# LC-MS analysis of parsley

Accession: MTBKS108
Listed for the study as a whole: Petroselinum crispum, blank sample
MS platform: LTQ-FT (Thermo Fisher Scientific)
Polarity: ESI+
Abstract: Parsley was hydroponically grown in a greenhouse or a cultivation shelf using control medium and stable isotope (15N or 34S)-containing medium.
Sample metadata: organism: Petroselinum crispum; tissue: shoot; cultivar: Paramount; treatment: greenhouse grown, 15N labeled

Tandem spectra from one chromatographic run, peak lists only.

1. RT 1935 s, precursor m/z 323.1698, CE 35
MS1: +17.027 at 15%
305.1664/100
263.0193/23
233.1708/15
295.0556/14
287.1915/13
277.0401/11
203.0801/10
160.8770/9
293.1657/8
148.9468/7
261.1224/7
121.0709/6
279.1684/6
267.2809/5
281.3422/5
147.0147/5
176.8672/5
128.9759/5

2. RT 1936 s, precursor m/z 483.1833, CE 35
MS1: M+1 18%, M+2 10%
322.2491/100
321.0809/62
466.1553/37
448.8015/6
294.0670/6
353.9459/5
303.0874/5
408.3469/5
266.0794/5
451.4635/4
359.8777/4
205.0519/3
441.4345/3
323.1481/3
247.0272/3
250.1328/3
344.3216/3
375.4434/2

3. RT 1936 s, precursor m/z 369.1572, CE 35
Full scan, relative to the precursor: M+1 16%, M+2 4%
351.1529/100
206.9367/22
308.7995/21
295.3040/15
201.2252/14
337.2653/13
237.1059/10
302.6786/9
188.8440/8
326.7236/8
303.7736/8
175.1358/6
341.3660/6
298.2385/5
137.9037/5
263.1198/5
327.3873/3
212.8187/3

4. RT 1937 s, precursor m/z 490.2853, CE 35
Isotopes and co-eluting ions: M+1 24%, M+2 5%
284.1237/100
283.1168/65
305.1782/4
177.0265/2
178.0994/2
329.1917/2
195.1635/1
473.1638/1

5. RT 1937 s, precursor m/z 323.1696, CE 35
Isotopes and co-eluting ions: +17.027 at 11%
305.1054/100
263.0616/23
203.0421/22
277.1146/16
295.0845/15
161.1000/14
166.9360/9
320.9390/6
241.9685/6
122.8529/5
234.9015/5
291.2975/5
224.1521/4
281.3419/4
147.0265/4
287.2339/4
260.9725/3
194.8413/3

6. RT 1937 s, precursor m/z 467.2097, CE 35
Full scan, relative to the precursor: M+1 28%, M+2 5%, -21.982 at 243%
305.2134/100
306.2871/7
347.2904/2

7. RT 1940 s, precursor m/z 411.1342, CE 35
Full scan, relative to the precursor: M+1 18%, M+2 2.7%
281.0615/100
263.1167/15
393.1768/6
176.9892/6
392.2602/3
244.9665/2
335.2091/1

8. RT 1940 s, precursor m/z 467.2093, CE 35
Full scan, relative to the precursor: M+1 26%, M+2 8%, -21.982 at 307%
305.1959/100
306.2689/6
347.2325/2

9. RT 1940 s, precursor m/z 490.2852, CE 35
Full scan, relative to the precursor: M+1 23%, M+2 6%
284.1341/100
283.1592/77
305.2227/6
177.0755/3
178.1001/2
473.1943/2
329.1114/1

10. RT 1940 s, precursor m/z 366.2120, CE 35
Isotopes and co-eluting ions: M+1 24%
348.2001/100
304.2363/57
322.0226/33
330.1570/29
264.1903/17
324.1689/15
338.3365/15
259.7212/15
337.1233/14
231.2898/14
285.9954/14
219.9651/12
300.0827/12
302.1343/9
270.0955/8
203.8951/6

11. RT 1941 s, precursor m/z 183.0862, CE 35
164.9779/100
147.0719/58
128.8920/10
141.9280/5
111.0504/4
68.9518/3
99.0523/2
155.1382/2
137.0669/2
122.9516/2
86.9540/1

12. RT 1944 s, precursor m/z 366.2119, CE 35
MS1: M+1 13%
299.9720/100
329.8466/42
260.0515/37
218.7847/36
348.3470/31
338.2352/30
356.7505/30
304.0384/29
277.3443/27
263.9002/26
306.7892/25
343.1314/25
204.1373/23
347.6664/22
283.9395/18
286.1892/16
229.9256/15
213.0740/13

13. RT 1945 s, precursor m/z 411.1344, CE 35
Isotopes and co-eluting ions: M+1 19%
281.0718/100
263.0184/14
177.0038/6
393.2582/3
280.1711/3
244.8497/2
187.0532/2
392.2680/2
335.1994/1

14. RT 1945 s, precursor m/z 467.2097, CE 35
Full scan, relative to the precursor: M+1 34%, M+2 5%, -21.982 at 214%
305.2015/100
306.3014/7
347.2748/1
449.2130/1

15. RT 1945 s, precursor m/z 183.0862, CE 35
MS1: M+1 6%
164.9284/100
146.9842/60
129.0163/11
141.9333/6
110.9764/4
68.9320/4
98.9884/3
137.0159/2
123.0370/2
155.0485/2
86.9393/1
141.0210/1

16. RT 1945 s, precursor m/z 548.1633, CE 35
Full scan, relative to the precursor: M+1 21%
512.6688/100
512.0214/54
336.6923/47
318.8968/40
494.7004/27
215.0568/13
511.2687/12
385.1167/11
476.9790/11
173.0798/8
530.0307/7
217.0367/6
386.1797/5
301.1426/5
196.9580/4
529.1592/4
234.9574/4
371.1855/3

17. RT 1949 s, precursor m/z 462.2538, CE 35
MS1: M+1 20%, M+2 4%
283.1383/100
445.0079/4
177.0727/2

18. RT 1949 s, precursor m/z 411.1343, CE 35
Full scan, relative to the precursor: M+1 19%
281.0366/100
262.9821/14
177.0376/6
393.1874/3
244.9448/2
186.9361/1
335.0173/1

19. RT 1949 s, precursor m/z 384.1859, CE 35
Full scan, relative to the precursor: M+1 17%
340.0797/100
366.1153/84
348.2489/61
374.7144/54
258.8421/53
339.1943/43
349.0609/41
187.2322/38
271.3151/34
213.1548/29
172.0146/28
294.2459/27
252.0630/25
338.3899/25
347.0431/21
295.3429/21
243.0864/19
245.0646/19

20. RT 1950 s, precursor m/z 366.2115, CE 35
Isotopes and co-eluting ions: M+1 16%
348.1357/100
338.2951/73
168.9366/63
349.0822/47
158.8580/35
260.1564/25
203.0373/23
334.3378/23
337.2347/22
151.0606/22
306.6702/21
115.0609/21
145.1234/20
166.1957/19
324.0969/16
263.9499/15
122.9664/13
140.9781/10

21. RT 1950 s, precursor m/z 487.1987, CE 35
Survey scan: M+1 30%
399.1295/100
381.2026/60
398.4330/22
251.1388/11
339.1559/5
400.0702/2
382.0979/2
469.2313/1
233.2224/1

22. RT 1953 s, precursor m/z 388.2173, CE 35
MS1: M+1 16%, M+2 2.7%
209.0394/100
370.9835/3

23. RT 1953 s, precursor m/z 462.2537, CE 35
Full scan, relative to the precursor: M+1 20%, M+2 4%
283.1081/100
444.9175/5
444.2514/2
177.1148/1

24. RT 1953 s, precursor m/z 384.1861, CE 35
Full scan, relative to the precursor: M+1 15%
340.3674/100
294.8621/43
374.9554/40
205.0678/39
366.4145/36
367.1640/23
365.7548/22
294.0010/21
303.1276/19
349.2920/16
318.7322/14
310.3254/13
261.0632/12
226.1312/9
149.9655/8
208.1625/7
202.8050/7
276.2631/7

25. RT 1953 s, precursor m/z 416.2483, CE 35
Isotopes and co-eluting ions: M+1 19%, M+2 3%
209.0697/100
133.0744/2
147.0868/1

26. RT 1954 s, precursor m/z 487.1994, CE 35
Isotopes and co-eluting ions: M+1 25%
399.1749/100
381.2299/63
251.0763/12
339.2777/4
380.1891/3
400.1322/2
233.2436/1

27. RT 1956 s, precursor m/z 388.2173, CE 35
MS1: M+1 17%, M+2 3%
209.0315/100
370.9208/2
133.0588/1

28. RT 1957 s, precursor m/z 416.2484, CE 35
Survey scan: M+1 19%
209.0233/100
133.0441/2
147.0733/1

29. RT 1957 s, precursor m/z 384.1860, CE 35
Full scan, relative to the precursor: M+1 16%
366.0855/100
340.1591/75
186.9461/71
294.8962/70
330.2819/67
312.2548/55
205.0257/52
216.8112/47
357.1129/38
254.1627/33
130.0461/33
240.1708/29
146.8347/28
166.9915/27
282.8539/24
300.9463/24
223.1783/23
255.0546/22

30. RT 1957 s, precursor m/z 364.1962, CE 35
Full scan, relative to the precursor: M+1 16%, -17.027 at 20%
347.2575/100
346.2303/81
328.2279/54
236.8050/44
202.2485/39
318.1107/37
322.1326/31
336.0403/28
316.1778/22
333.3584/21
124.9851/19
337.0272/17
302.1695/16
350.2328/16
161.0696/15
203.1189/14
252.0239/13
335.1234/12

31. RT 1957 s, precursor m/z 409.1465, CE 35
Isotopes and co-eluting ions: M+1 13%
365.1364/100
391.0554/91
364.0636/41
247.1846/40
234.9774/18
363.1877/15
373.2703/12
348.2654/9
280.2442/8
279.1801/6
283.0739/6
223.1107/6
229.2551/5
218.9984/4
360.8822/4
203.0492/3
393.3205/3
285.7738/3

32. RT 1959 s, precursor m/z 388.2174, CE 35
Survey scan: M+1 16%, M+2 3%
209.0399/100
370.7097/3
133.1103/1

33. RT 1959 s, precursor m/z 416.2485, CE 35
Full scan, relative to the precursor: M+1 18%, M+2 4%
209.0828/100
133.0420/2

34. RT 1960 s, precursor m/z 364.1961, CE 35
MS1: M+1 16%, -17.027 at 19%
167.1018/100
202.1998/95
346.2308/83
337.2206/80
274.0377/56
350.0623/40
149.0450/39
320.2446/34
222.8899/26
224.1398/21
202.9397/15

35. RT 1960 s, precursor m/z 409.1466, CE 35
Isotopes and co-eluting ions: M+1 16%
364.1852/100
365.1755/93
391.1414/65
246.9815/62
390.2539/12
235.0846/10
373.0713/9
350.7693/9
362.9985/8
279.0400/8
277.0675/8
323.7241/8
223.2276/7
286.9776/6
348.1621/6
323.0038/6
349.0620/5
147.0384/5

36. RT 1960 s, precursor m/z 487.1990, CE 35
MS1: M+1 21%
398.9983/100
381.1930/49
251.1614/9
339.1551/4
400.1747/2
382.1548/1
233.1937/1
469.3211/1

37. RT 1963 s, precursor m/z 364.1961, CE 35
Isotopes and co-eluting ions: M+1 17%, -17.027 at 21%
350.1036/100
201.9931/93
336.1997/80
274.2968/70
328.1461/58
315.9834/56
299.7739/54
308.0683/49
332.9416/40
345.1893/34
262.0895/31
337.1356/30
201.2311/29
184.1721/25
156.1665/25
121.0718/19
241.2263/17

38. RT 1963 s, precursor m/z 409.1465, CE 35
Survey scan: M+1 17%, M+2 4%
247.1392/100
365.1664/47
391.2336/37
364.1139/21
363.1700/20
399.7246/19
180.8606/11
279.1017/11
246.1519/10
389.0077/7
321.0768/7
280.3314/7
322.3260/6
337.2657/6
347.6777/6
283.1128/6
400.3589/6
235.0753/4

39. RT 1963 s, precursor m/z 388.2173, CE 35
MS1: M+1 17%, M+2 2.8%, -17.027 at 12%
210.1540/100
209.0351/87
371.0943/7
333.1608/5
345.2153/3
372.1101/3
133.0681/1
303.1881/1

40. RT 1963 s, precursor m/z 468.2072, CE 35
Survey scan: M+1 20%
305.2187/100
396.8618/88
306.2500/84
414.7651/62
450.3279/31
361.7467/26
410.3715/24
409.4563/19
451.2548/18
289.2248/16
403.2305/16
307.2691/16
336.2007/15
448.3190/14
166.8626/12
216.0076/10
139.1231/10
392.2480/9

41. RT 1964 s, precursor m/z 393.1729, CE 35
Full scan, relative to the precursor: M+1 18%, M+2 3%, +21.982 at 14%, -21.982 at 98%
231.1274/100
232.1630/3
273.2051/2
213.0362/1

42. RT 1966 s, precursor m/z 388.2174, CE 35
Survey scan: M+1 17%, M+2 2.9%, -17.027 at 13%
210.1145/100
209.0110/78
371.0241/6
371.8093/4
133.0370/2
345.0949/1

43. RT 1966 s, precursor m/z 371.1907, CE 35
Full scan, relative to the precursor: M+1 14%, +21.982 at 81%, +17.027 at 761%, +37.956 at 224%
353.1020/100
203.0825/48
269.1644/12
325.0654/11
209.0377/9
191.2255/8
323.1292/8
335.0925/6
283.1343/6
340.9822/6
145.1170/5
238.9289/5
176.9916/5
273.0930/4
210.8340/4
231.0876/4
295.2618/4
355.1619/4

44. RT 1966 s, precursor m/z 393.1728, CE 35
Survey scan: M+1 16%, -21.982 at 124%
231.0800/100
232.0768/3
273.1237/1

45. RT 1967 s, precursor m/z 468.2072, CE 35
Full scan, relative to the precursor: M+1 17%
306.2459/100
167.0948/53
450.3253/39
305.2280/35
414.7781/33
389.9662/29
432.4067/29
433.0483/29
397.2905/26
413.8719/22
148.9365/16
307.3380/13
138.1684/11
276.1624/10
431.4780/10
424.0484/8
391.7989/8
220.0963/7

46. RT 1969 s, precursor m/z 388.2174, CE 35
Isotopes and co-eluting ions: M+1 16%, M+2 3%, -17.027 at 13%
209.0794/100
210.1401/94
371.2290/13
345.0863/4
371.9875/3
257.2998/2
334.7281/1
306.9719/1
249.0202/1
133.0771/1
226.1789/1
227.0688/1

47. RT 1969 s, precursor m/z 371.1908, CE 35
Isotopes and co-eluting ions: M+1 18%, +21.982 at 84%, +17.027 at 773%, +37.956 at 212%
353.1102/100
203.0265/38
325.3533/19
209.0995/16
341.1359/10
358.8776/8
285.1012/8
323.3135/7
249.1748/6
361.6706/6
343.3926/5
357.4335/5
226.9464/5
335.0388/5
295.0242/4
132.9592/4
255.1753/4
309.0270/4

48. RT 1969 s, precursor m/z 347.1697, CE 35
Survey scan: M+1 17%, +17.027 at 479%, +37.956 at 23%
329.1537/100
311.2660/66
185.0568/49
287.1894/47
139.0447/45
167.1205/31
157.0337/20
293.2112/15
296.2613/14
337.7052/12
190.9700/12
247.0075/12
172.9395/10
259.2504/10
233.0684/10
289.1577/9
301.2179/9
207.0417/8

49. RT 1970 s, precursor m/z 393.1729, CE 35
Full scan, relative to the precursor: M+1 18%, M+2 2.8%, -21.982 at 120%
231.0770/100
232.1101/3
273.1830/1

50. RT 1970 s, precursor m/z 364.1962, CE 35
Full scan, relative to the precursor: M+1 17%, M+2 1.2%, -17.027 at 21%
347.2209/100
261.2160/30
321.0466/26
189.0901/25
167.1557/25
284.2034/23
233.1978/21
292.9349/20
331.8423/15
329.0879/14
217.1304/11
243.1106/10
333.0860/9
270.9922/9
249.1462/9
275.1114/8
257.1905/6
294.2694/6

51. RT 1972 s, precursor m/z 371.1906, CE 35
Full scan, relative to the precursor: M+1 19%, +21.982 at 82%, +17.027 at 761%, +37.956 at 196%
353.2061/100
203.1067/35
269.1247/16
323.0215/14
209.0691/11
309.2227/9
325.2491/8
326.9249/6
272.2834/6
290.2390/6
291.1136/6
191.0603/6
319.0435/6
281.2904/5
343.3820/5
313.2527/4
263.3286/4
307.2124/4

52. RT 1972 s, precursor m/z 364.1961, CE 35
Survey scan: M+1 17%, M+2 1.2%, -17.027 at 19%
347.2479/100
275.1204/56
319.0158/53
329.2147/22
232.9615/20
256.8059/20
355.8520/20
205.1196/18
188.8990/18
261.1573/15
293.1643/15
311.1049/15
308.3107/14
331.1868/14
211.1868/13
203.1021/13
298.9527/12
185.1517/11

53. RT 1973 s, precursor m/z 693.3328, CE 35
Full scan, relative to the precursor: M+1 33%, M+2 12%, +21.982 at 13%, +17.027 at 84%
675.1334/100
465.2502/42
623.9871/30
611.8342/25
517.2961/23
659.3452/21
349.2697/20
483.1121/19
533.5648/15
335.0877/14
473.6793/14
505.0790/13
474.9682/13
405.1042/12
531.3641/12
464.5680/11
677.2283/11
445.1438/9

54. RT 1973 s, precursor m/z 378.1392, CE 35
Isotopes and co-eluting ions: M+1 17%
360.3048/100
319.2198/75
276.1638/73
334.2707/68
363.2876/59
199.0660/57
180.1092/55
184.2163/49
304.1649/45
148.1142/45
290.2886/39
215.2434/38
299.9936/28
250.7931/27
317.7947/25
294.2252/15
282.2634/15

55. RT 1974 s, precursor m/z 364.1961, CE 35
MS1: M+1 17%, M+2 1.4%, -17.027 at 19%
347.1870/100
189.1037/47
282.9482/28
302.7989/20
203.0548/17
277.2543/15
235.2421/15
337.2344/14
329.1620/13
261.0046/13
271.3094/11
233.9177/9
184.9707/9
321.0809/9
122.1113/8
275.3076/8
286.9294/8
319.1770/7

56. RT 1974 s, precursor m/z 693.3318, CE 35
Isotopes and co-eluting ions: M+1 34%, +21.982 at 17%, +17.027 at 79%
675.2664/100
465.2250/67
657.0522/53
545.4069/53
441.5185/24
544.4822/22
261.2013/21
429.3287/17
468.9957/17
531.1716/14
513.1660/13
495.7665/13
383.3587/12
649.0469/12
483.2536/11
445.1082/10
521.3426/8
631.2846/8

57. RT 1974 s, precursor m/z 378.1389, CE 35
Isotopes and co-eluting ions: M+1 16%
369.1367/100
257.8249/96
361.0033/65
364.2242/46
360.2451/37
218.0159/30
180.2014/23
271.9288/22
217.1891/20
295.3151/20
246.0397/19
186.2321/18
275.8061/15
267.2269/13
335.7747/13
348.1573/11
205.2089/11

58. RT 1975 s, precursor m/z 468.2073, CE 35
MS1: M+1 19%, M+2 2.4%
396.9124/100
414.9382/23
166.9775/18
414.2514/15
450.0889/15
306.2388/14
459.1699/10
230.9795/10
305.1769/10
416.1485/9
288.9761/6
282.8344/6
248.9913/5
360.1900/5
288.2325/5
375.1090/5
149.0932/4
407.2899/3

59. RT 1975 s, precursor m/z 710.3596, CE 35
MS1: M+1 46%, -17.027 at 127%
692.2051/100
679.6811/47
677.1755/40
699.0464/39
631.5844/38
552.2737/31
510.4762/31
388.0797/30
364.1481/24
503.8899/23
534.2354/23
405.2656/23
447.1828/23
339.3286/18
649.2416/17
594.3261/16
588.0130/12
592.2632/12

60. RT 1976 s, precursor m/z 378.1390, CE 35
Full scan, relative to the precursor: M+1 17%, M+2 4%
360.1497/100
276.0733/68
199.1246/39
205.0341/38
216.1175/38
301.9635/37
288.9405/35
334.0581/33
361.0693/25
271.9858/24
232.1221/23
294.1119/20
320.1817/16
198.2124/16
181.1042/15
347.2143/15
300.1410/13
288.2327/13

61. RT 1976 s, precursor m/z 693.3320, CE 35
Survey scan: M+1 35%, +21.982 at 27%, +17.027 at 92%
675.0330/100
346.9081/55
633.0225/39
413.3978/30
649.5016/30
657.0458/29
570.5483/27
530.9285/26
331.2553/26
483.0158/25
415.2965/24
575.0748/24
545.2431/23
675.8803/22
673.0236/22
477.3060/21
595.3751/20
628.9922/19

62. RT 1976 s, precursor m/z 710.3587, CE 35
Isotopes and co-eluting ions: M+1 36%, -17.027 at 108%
534.4020/100
691.8673/88
350.1967/66
544.2736/58
662.0684/55
311.7080/54
579.6721/50
578.1070/42
304.0211/28
586.1584/26
692.5528/25
284.2140/25
370.2809/24
495.0026/23
572.4811/22
344.3230/20
486.1140/19
381.8901/18

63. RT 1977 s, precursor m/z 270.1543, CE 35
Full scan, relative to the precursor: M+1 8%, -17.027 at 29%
253.0904/100
153.0026/5
131.1099/2
242.2606/2
137.1693/1

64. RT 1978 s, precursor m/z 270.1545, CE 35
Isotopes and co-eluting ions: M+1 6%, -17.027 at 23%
253.0476/100
152.9416/1

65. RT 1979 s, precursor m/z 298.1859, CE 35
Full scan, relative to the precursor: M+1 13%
253.0589/100
235.0841/2

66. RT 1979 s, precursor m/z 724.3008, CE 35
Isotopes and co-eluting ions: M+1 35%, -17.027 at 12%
706.3669/100
533.3068/45
445.9286/39
602.3768/36
561.8680/35
381.3602/34
460.2056/32
405.8466/27
247.7198/26
364.8450/25
373.2728/24
417.2932/24
525.9783/24
400.1511/24
473.2797/23
540.2156/19
557.7852/19
604.3292/19

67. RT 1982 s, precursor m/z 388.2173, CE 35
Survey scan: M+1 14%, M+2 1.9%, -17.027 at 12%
209.0632/100
370.8863/2
370.2624/1
133.0166/1

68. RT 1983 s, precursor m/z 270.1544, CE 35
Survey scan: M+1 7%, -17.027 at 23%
253.0334/100
131.1680/1

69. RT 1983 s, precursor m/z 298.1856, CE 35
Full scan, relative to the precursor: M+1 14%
253.0353/100
235.1493/2

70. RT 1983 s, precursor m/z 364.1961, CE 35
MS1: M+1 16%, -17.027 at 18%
348.0851/100
348.9878/45
282.9818/41
324.1295/41
253.3053/40
168.9380/40
186.9426/37
338.2599/29
291.1624/27
278.1424/26
330.2625/26
308.2490/23
320.8681/19
293.7467/16
320.1672/16
292.0335/15
288.9160/14
189.9668/11

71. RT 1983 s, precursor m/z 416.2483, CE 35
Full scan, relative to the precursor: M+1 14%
209.0838/100
133.0076/2
398.1046/1

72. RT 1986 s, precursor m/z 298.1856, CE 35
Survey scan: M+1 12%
253.0237/100
235.0101/2

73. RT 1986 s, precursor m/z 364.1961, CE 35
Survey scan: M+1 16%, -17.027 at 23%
346.2876/100
328.1808/51
202.0931/33
318.2383/33
274.2990/28
320.2434/25
215.8749/22
167.1231/20
157.1895/20
280.1837/20
304.2619/19
336.3634/18
277.0756/17
322.3392/16
341.1681/14
170.1293/13
148.9067/13
287.9500/13

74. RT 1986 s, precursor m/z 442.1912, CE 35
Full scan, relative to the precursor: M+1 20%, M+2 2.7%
320.9240/100
339.0899/99
162.9272/11
320.1164/9
424.2471/9
248.7790/5
302.9260/4
407.1094/3
144.8791/3
398.2410/3
374.2086/3
433.3607/3
302.1593/3
355.9748/2
367.9790/2
284.9197/2
336.3026/2
396.3758/2
